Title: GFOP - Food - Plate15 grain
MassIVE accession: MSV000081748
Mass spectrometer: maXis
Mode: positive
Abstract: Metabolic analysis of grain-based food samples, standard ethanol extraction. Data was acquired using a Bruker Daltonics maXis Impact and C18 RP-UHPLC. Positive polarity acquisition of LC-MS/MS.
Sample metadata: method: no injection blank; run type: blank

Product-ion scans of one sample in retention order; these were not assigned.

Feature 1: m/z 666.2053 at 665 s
- 175.131:9
- 351.224:7
- 380.239:9
- 389.251:6
- 409.261:8
- 438.288:9
- 438.790:9
- 467.314:9
- 467.811:7
- 473.983:5
- 493.327:5
- 495.270:8
- 496.332:14
- 496.833:11
- 554.372:8
- 555.379:6
- 612.423:11
- 666.204:100

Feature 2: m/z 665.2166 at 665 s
- 380.245:40
- 389.248:41
- 409.261:100
- 438.284:65
- 467.303:92
- 467.806:74
- 496.330:65
- 496.833:47
- 525.359:80
- 525.855:35
- 554.370:38
- 563.376:72
- 583.397:56
- 583.893:70
- 612.420:50
- 612.917:44
- 621.428:38
- 641.438:44

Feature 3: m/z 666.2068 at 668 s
- 117.092:6
- 409.267:8
- 438.291:9
- 439.202:12
- 467.314:7
- 495.267:18
- 496.270:7
- 496.324:11
- 525.352:14
- 525.848:7
- 551.328:13
- 554.373:7
- 583.395:11
- 607.397:11
- 612.411:9
- 641.438:7
- 663.458:6
- 666.206:100

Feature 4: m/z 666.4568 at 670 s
- 282.278:8
- 380.245:10
- 389.254:9
- 409.264:14
- 439.201:9
- 467.304:10
- 467.808:7
- 495.270:21
- 496.324:13
- 525.345:9
- 551.328:17
- 552.330:8
- 554.372:13
- 607.380:12
- 612.412:8
- 650.643:10
- 663.467:10
- 666.454:100

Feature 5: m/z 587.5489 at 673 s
- 558.024:4
- 587.549:100

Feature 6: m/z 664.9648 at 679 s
- 117.088:67
- 175.132:51
- 380.250:46
- 409.272:56
- 435.296:50
- 438.279:78
- 438.791:68
- 447.297:74
- 467.316:97
- 467.805:58
- 496.328:100
- 505.333:44
- 554.374:96
- 554.870:74
- 583.896:52
- 612.420:57
- 641.427:45
- 650.642:49

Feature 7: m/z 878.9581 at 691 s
- 115.076:39
- 117.093:39
- 186.124:44
- 307.265:56
- 351.228:39
- 380.243:47
- 438.286:87
- 447.294:55
- 467.308:94
- 467.811:49
- 496.328:100
- 525.346:52
- 554.374:59
- 583.392:65
- 583.895:62
- 612.416:46
- 612.912:46
- 853.589:65

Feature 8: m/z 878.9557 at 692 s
- 117.092:34
- 175.133:54
- 307.260:44
- 380.248:34
- 409.268:59
- 438.287:72
- 447.292:36
- 467.312:58
- 496.331:100
- 496.826:38
- 525.350:52
- 554.376:69
- 583.392:74
- 583.890:39
- 621.417:35
- 641.437:45
- 737.505:40
- 853.590:36

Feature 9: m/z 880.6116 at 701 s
- 117.090:5
- 175.132:5
- 307.261:8
- 380.246:6
- 409.260:6
- 438.291:10
- 467.305:9
- 467.813:7
- 496.330:9
- 525.355:9
- 525.856:7
- 554.367:7
- 554.874:5
- 583.394:7
- 612.404:8
- 612.920:5
- 737.497:5
- 880.612:100

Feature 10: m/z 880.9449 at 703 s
- 117.091:7
- 175.134:8
- 186.124:8
- 307.264:14
- 389.251:7
- 467.303:15
- 467.809:9
- 496.330:13
- 525.357:14
- 554.370:10
- 554.879:8
- 612.414:12
- 641.442:7
- 670.966:7
- 679.460:8
- 737.498:8
- 853.592:7
- 880.943:100

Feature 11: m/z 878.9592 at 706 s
- 157.124:46
- 175.132:55
- 215.141:47
- 307.265:100
- 380.247:73
- 389.254:54
- 409.267:44
- 467.310:66
- 496.328:56
- 496.826:81
- 525.350:72
- 525.851:68
- 554.372:80
- 583.393:52
- 583.894:54
- 641.931:55
- 795.542:54
- 875.856:53

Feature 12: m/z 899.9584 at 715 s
- 307.262:13
- 409.266:9
- 438.286:6
- 438.794:7
- 467.308:9
- 467.808:7
- 496.319:10
- 496.834:6
- 525.353:8
- 554.375:8
- 583.396:8
- 612.418:8
- 641.436:7
- 670.449:6
- 796.552:7
- 897.999:7
- 898.329:11
- 899.962:100

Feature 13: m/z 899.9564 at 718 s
- 117.094:7
- 157.120:7
- 307.264:12
- 409.266:8
- 438.790:8
- 467.308:12
- 467.813:9
- 496.330:10
- 496.833:7
- 525.349:11
- 554.371:8
- 612.408:9
- 641.429:7
- 699.478:6
- 795.545:6
- 853.591:9
- 898.002:8
- 899.956:100

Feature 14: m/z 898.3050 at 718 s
- 117.091:50
- 175.133:53
- 233.176:39
- 307.264:63
- 380.248:48
- 409.267:36
- 438.290:65
- 467.309:74
- 496.319:58
- 496.829:55
- 525.350:100
- 525.855:38
- 554.368:51
- 554.876:40
- 612.411:79
- 612.913:42
- 670.459:50
- 795.556:41

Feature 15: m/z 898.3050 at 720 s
- 117.088:42
- 175.135:45
- 215.145:50
- 307.259:82
- 308.266:38
- 409.267:46
- 438.290:68
- 467.311:100
- 496.329:69
- 496.833:55
- 525.349:84
- 525.852:46
- 612.413:76
- 641.436:53
- 670.459:43
- 679.460:47
- 795.541:42
- 796.536:40

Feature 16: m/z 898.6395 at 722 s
- 117.089:48
- 307.263:100
- 351.227:44
- 371.238:41
- 380.244:42
- 389.251:43
- 409.267:60
- 409.773:42
- 438.288:71
- 447.288:41
- 467.311:55
- 496.326:88
- 496.829:57
- 525.349:95
- 554.376:53
- 583.388:47
- 612.415:50
- 641.427:78

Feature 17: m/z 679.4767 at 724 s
- 313.195:38
- 371.242:47
- 380.247:49
- 409.266:40
- 438.284:72
- 438.798:37
- 467.308:100
- 467.816:46
- 496.329:88
- 496.833:42
- 525.349:75
- 525.851:50
- 554.372:80
- 554.874:48
- 583.882:37
- 612.409:46
- 612.919:49
- 641.429:46

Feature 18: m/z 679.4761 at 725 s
- 117.093:34
- 313.201:34
- 380.249:59
- 409.271:92
- 438.289:80
- 467.308:73
- 467.813:42
- 496.330:88
- 496.830:37
- 505.335:45
- 525.356:47
- 525.852:56
- 554.374:100
- 554.878:36
- 583.392:50
- 583.894:53
- 641.938:35
- 670.455:45

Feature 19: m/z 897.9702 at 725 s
- 175.132:42
- 186.123:48
- 233.177:44
- 273.189:56
- 307.265:66
- 409.270:70
- 438.288:84
- 467.310:84
- 467.824:50
- 496.331:93
- 525.350:100
- 554.369:58
- 554.871:64
- 583.396:57
- 612.415:98
- 641.436:46
- 679.463:53
- 853.592:51

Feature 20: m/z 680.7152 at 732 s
- 380.242:7
- 389.246:5
- 409.267:10
- 438.287:9
- 467.311:7
- 467.815:7
- 496.330:10
- 496.830:8
- 505.336:5
- 525.350:10
- 525.853:7
- 554.369:7
- 583.388:8
- 583.893:5
- 612.408:5
- 612.914:5
- 641.435:7
- 680.713:100

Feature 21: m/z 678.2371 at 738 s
- 351.225:42
- 371.245:36
- 380.249:35
- 389.253:40
- 409.266:74
- 438.286:82
- 447.294:56
- 467.309:69
- 496.333:77
- 525.349:86
- 525.853:44
- 554.373:100
- 554.875:47
- 583.395:59
- 583.897:57
- 612.412:53
- 641.432:56
- 641.941:35

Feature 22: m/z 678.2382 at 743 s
- 351.229:40
- 380.243:40
- 409.268:52
- 409.770:40
- 415.938:48
- 416.276:37
- 438.287:95
- 447.295:41
- 467.306:75
- 496.327:56
- 525.352:100
- 525.852:47
- 554.367:55
- 583.392:47
- 583.894:49
- 584.401:38
- 612.417:56
- 612.919:49

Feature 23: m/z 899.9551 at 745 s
- 157.122:5
- 175.134:4
- 409.269:6
- 409.771:6
- 438.287:8
- 467.308:9
- 467.813:6
- 496.328:7
- 496.833:8
- 525.352:11
- 554.372:11
- 554.874:5
- 583.389:8
- 612.412:6
- 670.455:6
- 737.508:5
- 853.588:5
- 899.957:100

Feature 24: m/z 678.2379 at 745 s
- 117.089:41
- 351.225:56
- 380.242:49
- 409.269:84
- 435.287:46
- 438.289:86
- 467.306:68
- 496.328:74
- 496.836:67
- 525.352:100
- 525.855:64
- 554.372:91
- 554.870:68
- 583.397:47
- 583.899:51
- 612.413:60
- 612.924:53
- 641.429:49

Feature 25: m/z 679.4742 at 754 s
- 117.091:39
- 380.247:83
- 409.267:72
- 438.288:80
- 447.291:64
- 467.306:92
- 496.331:58
- 496.835:56
- 525.350:100
- 525.856:48
- 554.373:55
- 554.871:70
- 563.375:49
- 583.387:71
- 612.418:39
- 612.913:44
- 621.410:43
- 641.931:52

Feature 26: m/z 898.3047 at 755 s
- 117.089:37
- 307.262:78
- 371.245:38
- 409.267:43
- 438.286:44
- 467.310:68
- 467.813:36
- 496.327:86
- 496.829:60
- 525.355:95
- 525.854:71
- 554.373:100
- 583.393:80
- 612.416:57
- 641.427:51
- 641.943:44
- 670.463:46
- 853.590:66

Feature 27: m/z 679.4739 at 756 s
- 117.090:46
- 313.199:38
- 389.249:54
- 409.266:99
- 438.287:100
- 447.291:38
- 467.310:69
- 496.325:79
- 525.356:74
- 525.848:48
- 554.369:50
- 554.871:42
- 583.395:65
- 583.893:56
- 612.411:54
- 612.904:34
- 621.409:35
- 670.452:36

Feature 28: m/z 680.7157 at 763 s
- 380.245:7
- 409.268:7
- 415.936:5
- 429.284:5
- 438.291:9
- 438.786:6
- 447.290:5
- 467.310:10
- 467.810:4
- 525.350:8
- 554.367:6
- 554.866:6
- 583.893:5
- 612.414:7
- 621.416:4
- 641.425:4
- 670.458:6
- 680.715:100

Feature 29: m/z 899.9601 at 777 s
- 157.121:5
- 175.133:5
- 307.260:9
- 409.272:4
- 438.293:10
- 447.295:4
- 467.307:9
- 467.804:5
- 496.331:7
- 525.347:9
- 525.852:4
- 554.367:5
- 554.871:7
- 583.389:7
- 612.417:7
- 641.441:4
- 670.959:5
- 899.958:100
